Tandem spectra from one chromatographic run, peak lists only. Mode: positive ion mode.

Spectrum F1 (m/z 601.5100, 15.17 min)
203.165[4%];
204.177[4%];
269.237[4%];
270.181[6%];
271.216[6%];
313.300[59%];
314.296[100%];
315.278[59%];
583.659[4%]

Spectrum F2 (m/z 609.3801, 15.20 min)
100.953[27%];
128.953[38%];
135.080[30%];
178.963[25%];
183.839[29%];
187.233[28%];
226.026[30%];
245.912[21%];
262.721[31%];
272.949[22%];
274.081[26%];
346.744[33%];
363.172[100%];
368.175[27%];
402.767[28%];
408.867[23%];
500.568[23%];
575.765[27%];
586.379[28%]

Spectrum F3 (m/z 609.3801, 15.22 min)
168.050[17%];
185.159[11%];
245.130[17%];
299.310[14%];
331.042[18%];
353.310[12%];
371.667[11%];
419.227[84%];
471.350[18%];
473.154[11%];
475.332[78%];
494.474[17%];
499.421[18%];
509.281[17%];
512.702[13%];
522.509[10%];
524.008[20%];
525.941[13%];
527.545[86%];
535.394[16%];
536.770[12%];
539.026[24%];
545.704[18%];
547.177[24%];
549.129[54%];
550.239[17%];
551.304[56%];
552.369[29%];
553.438[28%];
564.990[36%];
573.577[16%];
578.855[13%];
589.932[24%];
590.645[35%];
591.428[100%];
592.258[71%]

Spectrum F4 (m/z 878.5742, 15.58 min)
287.084[100%];
461.321[3%];
484.305[5%];
552.527[4%];
576.277[4%];
579.625[7%];
618.116[16%];
618.723[21%];
622.691[4%];
623.521[9%];
625.501[3%];
693.597[8%];
698.758[4%];
740.390[6%];
742.760[4%];
762.696[6%];
772.740[5%];
775.503[5%];
778.864[6%];
791.624[13%];
792.659[7%];
793.575[20%];
794.385[6%];
796.685[15%];
799.591[3%];
815.563[5%];
818.605[15%];
819.498[28%];
820.558[25%];
821.405[6%];
835.123[5%];
840.669[9%];
856.400[9%];
860.252[11%];
861.190[5%];
861.828[16%]

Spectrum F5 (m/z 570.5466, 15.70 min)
121.021[3%];
123.073[5%];
125.070[2%];
135.056[9%];
137.030[5%];
149.052[6%];
151.189[3%];
153.144[3%];
158.136[4%];
163.063[3%];
172.127[2%];
207.232[4%];
225.158[43%];
253.233[2%];
254.226[21%];
271.276[6%];
272.250[100%];
328.299[14%];
496.565[12%];
514.437[2%];
553.395[2%]

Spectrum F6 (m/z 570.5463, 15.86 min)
121.089[4%];
123.093[4%];
135.073[8%];
137.149[5%];
144.128[2%];
149.055[8%];
151.193[3%];
153.141[3%];
158.187[3%];
163.161[3%];
207.208[3%];
225.185[47%];
226.106[3%];
254.246[19%];
271.332[10%];
272.289[100%];
273.263[5%];
310.372[3%];
327.341[2%];
328.303[16%];
346.359[3%];
458.154[3%];
496.527[11%];
512.668[3%];
513.414[4%];
514.271[34%];
515.237[4%];
552.402[3%];
553.413[3%]

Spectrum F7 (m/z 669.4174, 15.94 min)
233.157[5%];
279.164[7%];
283.183[11%];
291.111[6%];
311.300[5%];
329.348[5%];
359.418[8%];
413.273[7%];
467.038[10%];
470.269[8%];
509.905[5%];
525.399[8%];
542.864[7%];
555.295[6%];
565.284[7%];
571.584[5%];
574.696[11%];
584.413[9%];
587.190[16%];
591.681[6%];
593.274[6%];
595.324[11%];
604.097[7%];
606.532[7%];
609.333[14%];
610.326[9%];
611.330[100%];
613.132[7%];
615.409[5%];
617.853[9%];
621.810[11%];
624.573[6%];
626.627[7%];
651.488[59%];
652.476[8%];
653.452[7%]

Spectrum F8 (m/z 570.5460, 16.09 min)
121.052[4%];
123.076[6%];
125.130[3%];
135.059[9%];
137.114[5%];
149.125[5%];
151.122[4%];
153.168[3%];
158.164[2%];
163.188[2%];
207.172[5%];
225.219[43%];
254.304[21%];
272.321[100%];
328.355[14%];
496.587[11%];
514.613[3%]

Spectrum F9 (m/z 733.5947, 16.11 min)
184.067[94%];
423.249[3%];
461.330[2%];
463.406[2%];
477.453[5%];
592.583[3%];
593.858[2%];
607.880[2%];
674.430[10%];
675.669[5%];
715.704[100%];
716.753[7%]

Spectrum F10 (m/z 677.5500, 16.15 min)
125.000[2%];
184.073[100%];
185.077[27%];
186.078[12%]

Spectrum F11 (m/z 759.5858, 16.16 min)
166.953[5%];
184.073[100%];
185.077[11%];
210.850[6%];
275.155[6%];
312.331[7%];
324.848[6%];
370.146[7%];
373.952[6%];
379.241[6%];
396.250[7%];
429.777[5%];
463.968[6%];
613.371[7%];
659.662[6%]

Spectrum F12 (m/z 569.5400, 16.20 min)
121.028[4%];
123.086[5%];
125.050[2%];
135.066[9%];
137.053[5%];
149.050[6%];
151.086[4%];
153.064[3%];
158.136[4%];
163.076[3%];
172.139[3%];
207.142[5%];
225.130[47%];
254.227[22%];
271.311[4%];
272.234[100%];
328.297[12%];
496.470[13%];
514.542[2%]

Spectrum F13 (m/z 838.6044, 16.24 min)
457.322[4%];
504.292[2%];
549.296[2%];
610.486[2%];
698.488[10%];
753.656[4%];
754.395[2%];
756.563[2%];
780.637[28%];
802.523[100%];
803.677[7%];
806.597[2%];
820.719[4%]

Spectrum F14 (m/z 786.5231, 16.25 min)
183.997[2%];
198.879[67%];
216.880[1%];
470.212[2%];
497.154[4%];
522.380[4%];
544.259[16%];
610.511[2%];
632.500[10%];
712.446[5%];
768.558[6%];
786.515[100%]

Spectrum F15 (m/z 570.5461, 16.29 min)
121.138[2%];
123.078[2%];
125.129[1%];
135.044[3%];
136.120[1%];
137.074[2%];
149.073[2%];
151.192[1%];
163.112[1%];
165.084[1%];
172.153[1%];
207.175[2%];
225.163[16%];
226.156[3%];
254.250[8%];
255.234[1%];
272.247[39%];
273.233[8%];
283.250[1%];
328.297[7%];
329.295[1%];
496.499[5%];
497.510[2%];
514.539[1%];
570.543[100%]

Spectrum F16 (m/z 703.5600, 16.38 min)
184.051[100%];
185.033[28%];
186.018[10%];
684.616[4%];
685.606[11%]

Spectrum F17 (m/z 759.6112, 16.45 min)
95.129[4%];
105.927[4%];
122.006[5%];
168.892[4%];
175.119[4%];
184.073[100%];
185.077[12%];
209.096[4%];
222.910[4%];
242.120[4%];
270.213[4%];
332.173[5%];
493.108[4%];
509.241[5%];
576.494[11%]

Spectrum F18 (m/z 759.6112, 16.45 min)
184.038[46%];
185.131[7%];
196.184[2%];
205.055[3%];
260.967[3%];
282.158[4%];
297.940[3%];
355.143[4%];
429.141[4%];
430.991[4%];
487.326[5%];
500.413[11%];
503.352[3%];
504.188[6%];
519.196[5%];
522.329[4%];
523.311[5%];
571.633[7%];
574.646[3%];
576.387[44%];
577.355[4%];
619.992[4%];
633.302[13%];
634.789[10%];
665.488[4%];
700.451[100%];
701.478[19%];
702.124[3%];
715.769[16%];
723.567[12%];
724.566[11%];
730.657[4%];
740.665[6%];
741.639[19%];
742.757[6%];
759.620[30%]

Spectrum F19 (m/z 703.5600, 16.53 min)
184.039[100%];
185.049[32%];
186.073[12%];
684.601[2%];
685.571[12%]

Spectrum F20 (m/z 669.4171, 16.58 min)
192.225[2%];
399.409[2%];
425.204[3%];
510.586[3%];
542.633[5%];
544.660[4%];
545.605[10%];
546.444[3%];
548.421[3%];
611.407[100%];
616.185[3%];
650.701[5%];
651.511[3%];
652.849[3%]

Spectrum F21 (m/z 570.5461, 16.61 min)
121.151[3%];
123.129[5%];
135.064[7%];
144.139[3%];
149.130[7%];
158.185[3%];
207.195[4%];
225.160[48%];
226.217[2%];
254.158[25%];
271.291[8%];
272.294[100%];
299.309[3%];
328.390[11%];
329.362[2%];
514.568[3%];
540.059[3%];
552.299[8%];
553.508[15%]

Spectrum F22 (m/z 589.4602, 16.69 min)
123.097[2%];
195.246[2%];
259.080[3%];
263.294[3%];
269.109[2%];
277.193[2%];
292.215[2%];
308.767[2%];
411.240[3%];
425.272[2%];
435.428[3%];
500.839[4%];
501.543[3%];
507.348[5%];
513.413[2%];
529.490[4%];
531.411[100%];
553.604[4%];
570.624[7%];
571.408[8%]

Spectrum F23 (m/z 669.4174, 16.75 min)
213.066[4%];
223.104[3%];
241.256[3%];
283.295[7%];
311.319[18%];
312.252[9%];
332.228[5%];
341.353[16%];
368.383[3%];
386.400[6%];
453.309[4%];
473.511[8%];
489.535[3%];
507.367[7%];
510.419[5%];
525.539[5%];
539.263[6%];
543.523[4%];
544.883[6%];
570.656[6%];
587.391[6%];
595.417[4%];
605.999[5%];
611.335[100%];
613.163[3%];
621.342[4%];
625.042[10%];
626.426[5%];
628.382[11%];
634.778[6%];
637.398[8%];
639.173[14%];
641.476[6%];
650.651[8%];
651.775[26%];
652.548[6%]

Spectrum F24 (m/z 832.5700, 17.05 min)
184.060[100%];
185.080[24%];
186.015[8%];
450.299[2%];
451.395[2%];
470.241[11%];
603.426[2%];
604.320[5%];
607.577[3%];
749.740[3%];
750.615[37%];
773.584[5%]

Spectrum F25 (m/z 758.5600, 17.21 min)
184.044[100%];
185.062[25%];
186.063[11%]

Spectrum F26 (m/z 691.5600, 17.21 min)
125.000[2%];
184.073[100%];
185.077[27%];
186.078[12%]

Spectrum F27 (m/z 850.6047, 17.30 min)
184.143[4%];
284.353[4%];
506.898[2%];
507.573[2%];
526.663[2%];
551.726[8%];
577.666[8%];
627.623[3%];
651.533[8%];
667.736[5%];
688.623[2%];
711.396[5%];
713.785[2%];
790.838[6%];
791.730[29%];
792.684[100%];
815.677[2%];
832.665[27%];
833.706[6%]

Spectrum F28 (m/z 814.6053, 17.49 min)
98.891[5%];
184.073[100%];
232.816[6%];
629.545[16%];
631.466[16%];
637.732[7%];
672.928[6%];
673.310[7%];
725.873[6%];
814.598[10%]

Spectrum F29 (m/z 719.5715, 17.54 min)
184.060[100%];
184.870[3%];
595.489[10%];
701.590[18%]

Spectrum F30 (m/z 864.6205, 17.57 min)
604.666[3%];
681.642[2%];
779.573[100%];
804.676[11%];
805.715[2%];
806.704[26%]

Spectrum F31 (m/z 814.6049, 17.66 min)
112.045[4%];
122.962[4%];
130.138[4%];
167.008[4%];
184.073[100%];
195.979[4%];
215.050[4%];
216.986[3%];
218.089[5%];
319.810[4%];
359.800[4%];
466.230[4%];
502.328[20%];
503.333[8%];
557.835[4%];
629.538[12%];
744.161[5%];
814.593[11%]

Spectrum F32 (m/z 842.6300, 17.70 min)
503.410[3%];
757.304[2%];
771.566[8%];
779.427[3%];
782.662[4%];
783.509[17%];
784.533[100%];
804.532[92%];
805.568[25%]

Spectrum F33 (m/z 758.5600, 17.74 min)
184.062[100%];
185.060[28%];
186.038[11%]

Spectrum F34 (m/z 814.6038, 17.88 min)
184.037[17%];
550.453[3%];
627.601[3%];
628.610[6%];
629.611[32%];
673.568[7%];
754.457[2%];
755.674[7%];
756.613[100%];
796.699[3%]

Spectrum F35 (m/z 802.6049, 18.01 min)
146.982[16%];
148.973[3%];
184.073[100%];
185.077[12%];
249.133[5%];
263.910[4%];
361.938[3%];
444.218[14%];
445.222[11%];
491.815[3%];
492.294[4%];
512.500[4%];
582.063[4%];
619.465[26%];
619.532[20%];
653.443[5%];
683.444[9%];
720.458[8%]

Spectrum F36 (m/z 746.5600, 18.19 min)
184.040[100%];
185.047[34%];
186.021[9%];
362.212[24%];
385.318[12%];
605.602[2%];
621.927[6%];
622.546[57%];
728.603[7%];
746.561[6%]

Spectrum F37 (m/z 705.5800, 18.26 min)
125.000[2%];
184.073[100%];
185.077[26%];
186.078[10%]

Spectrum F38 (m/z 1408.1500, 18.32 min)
685.517[3%];
686.531[3%];
703.590[89%];
704.543[100%];
705.522[22%];
717.541[4%];
718.519[4%];
886.591[58%];
887.574[86%];
888.538[23%]

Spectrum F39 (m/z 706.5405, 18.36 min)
184.066[100%];
185.081[19%];
186.158[11%];
187.074[3%];
689.566[3%]

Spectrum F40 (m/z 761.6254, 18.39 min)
184.220[65%];
243.198[4%];
283.170[4%];
402.323[8%];
435.280[7%];
462.955[11%];
514.307[3%];
522.632[11%];
523.269[14%];
524.660[15%];
578.491[4%];
599.558[3%];
620.558[7%];
702.572[3%];
703.629[100%];
719.465[4%];
732.443[26%];
743.696[35%]

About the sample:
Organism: Homo sapiens
Instrument: LTQ Velos ETD
Preparation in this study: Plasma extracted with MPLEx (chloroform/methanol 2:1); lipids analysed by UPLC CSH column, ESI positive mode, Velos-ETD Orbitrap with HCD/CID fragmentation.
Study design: Plasma lipidomics (LC-MS/MS) and metabolomics of patients with undiagnosed diseases and their family members, compared with a reference population of healthy individuals. Runs include blanks and NIST plasma and pooled QC samples across batches.
Material: blood plasma
Clinical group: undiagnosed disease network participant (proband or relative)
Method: LC-MS/MS lipidomics, positive mode
Project: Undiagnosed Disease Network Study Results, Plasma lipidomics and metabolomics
